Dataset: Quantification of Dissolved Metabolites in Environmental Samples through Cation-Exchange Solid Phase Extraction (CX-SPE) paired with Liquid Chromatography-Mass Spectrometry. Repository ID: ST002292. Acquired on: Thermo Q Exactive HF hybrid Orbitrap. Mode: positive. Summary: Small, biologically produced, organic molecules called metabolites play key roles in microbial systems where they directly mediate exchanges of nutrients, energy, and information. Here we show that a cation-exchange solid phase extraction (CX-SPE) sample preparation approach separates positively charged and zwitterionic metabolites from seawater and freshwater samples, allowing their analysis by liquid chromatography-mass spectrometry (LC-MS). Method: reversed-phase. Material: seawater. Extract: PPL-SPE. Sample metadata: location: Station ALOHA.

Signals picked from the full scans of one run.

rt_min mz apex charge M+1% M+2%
4.95 508.289 1.1e5 - - -
4.96 487.210 7.6e4 - - -
4.96 485.213 2.7e5 - - -
4.97 188.563 3.6e5 - - -
4.97 369.155 8.9e4 - - -
4.97 474.291 2.6e5 1 21 -
4.97 548.328 1.1e5 - - -
4.97 479.247 7.2e4 - - -
4.98 339.144 8.1e4 - - -
5.00 398.181 8.1e4 - - -
5.00 379.102 6.3e4 - - -
5.01 313.210 1.1e5 - - -
5.01 138.091 6.6e4 - - -
5.01 341.715 5.9e4 - - -
5.02 682.423 6.1e4 - - -
5.02 591.359 1.9e5 1 34 -
5.02 636.417 1.3e5 - - -
5.02 296.183 1.1e5 2 34 -
5.02 318.165 9.2e4 - - -
5.02 350.228 9.1e4 - - -
5.02 315.156 7.5e4 - - -
5.02 182.118 6.5e4 - - -
5.03 613.341 3.3e5 1 29 -
5.03 304.696 1.2e5 - - -
5.03 315.688 9.8e4 - - -
5.03 469.339 5.9e4 - - -
5.04 188.564 3.9e5 - - -
5.04 198.149 1.4e5 - - -
5.04 461.086 1.3e5 - - -
5.04 494.237 9.2e4 - - -
5.04 283.154 6.9e4 - - -
5.05 164.067 3.9e5 - - -
5.05 554.295 2.6e5 1 29 28
5.05 261.160 6.5e4 - - -
5.06 326.254 3.7e5 1 22 -
5.06 354.285 1.9e5 1 20 -
5.06 247.144 7.5e4 - - -
5.06 559.250 7.0e4 - - -
5.07 324.238 6.2e4 - - -
5.07 329.194 7.6e4 - - -
5.08 384.202 6.8e4 - - -
5.10 622.365 1.7e5 - - -
5.10 370.186 7.1e4 - - -
5.11 245.139 2.0e5 - - -
5.11 227.128 9.6e4 - - -
5.12 221.060 2.6e5 - - -
5.12 524.284 1.4e5 - - -
5.13 155.060 4.6e5 2 16 -
5.13 189.112 3.0e5 - - -
5.13 268.086 3.0e5 1 10 -
5.13 171.102 2.9e5 - - -
5.13 125.096 1.6e5 - - -
5.13 210.205 1.5e5 - - -
5.13 211.094 8.8e4 - - -
5.13 443.075 7.1e4 - - -
5.13 175.573 2.8e5 2 22 -
5.13 309.112 2.1e5 - - -
5.13 218.139 1.5e5 - - -
5.13 419.182 1.4e5 - - -
5.13 246.170 1.4e5 - - -
5.13 137.060 1.0e5 - - -
5.13 284.058 7.6e4 - - -
5.13 241.088 5.9e4 - - -
5.14 201.112 1.4e5 - - -
5.15 109.065 7.7e4 - - -
5.16 144.138 1.5e5 - - -
5.17 188.563 3.8e5 - - -
5.17 235.144 6.7e4 - - -
5.17 181.122 1.8e5 - - -
5.17 199.133 9.3e4 - - -
5.18 244.191 1.3e5 - - -
5.18 218.211 6.4e4 - - -
5.20 188.563 3.6e5 - - -
5.22 335.223 1.2e5 - - -
5.22 326.710 8.7e4 - - -
5.23 188.563 4.1e5 - - -
5.23 652.412 1.3e5 - - -
5.23 161.096 8.0e4 - - -
5.24 518.318 1.9e5 1 25 -
5.24 507.257 1.2e5 - - -
5.24 456.187 6.5e4 - - -
5.24 396.202 6.1e4 - - -
5.24 222.113 5.8e4 - - -
5.25 552.315 9.1e4 - - -
5.26 529.239 1.8e5 1 23 34
5.26 441.096 8.9e4 - - -
5.26 244.133 6.7e4 - - -
5.26 188.563 4.1e5 - - -
5.27 179.107 7.8e4 - - -
5.27 235.144 8.3e4 - - -
5.27 288.160 6.9e4 - - -
5.27 467.323 6.9e4 - - -
5.27 335.149 6.3e4 - - -
5.28 337.165 7.3e4 - - -
5.29 598.321 1.0e5 - - -
5.29 423.165 7.3e4 - - -
5.29 184.133 1.9e5 - - -
5.29 202.144 1.4e5 - - -
5.29 152.107 1.3e5 - - -
5.29 354.191 5.8e4 - - -
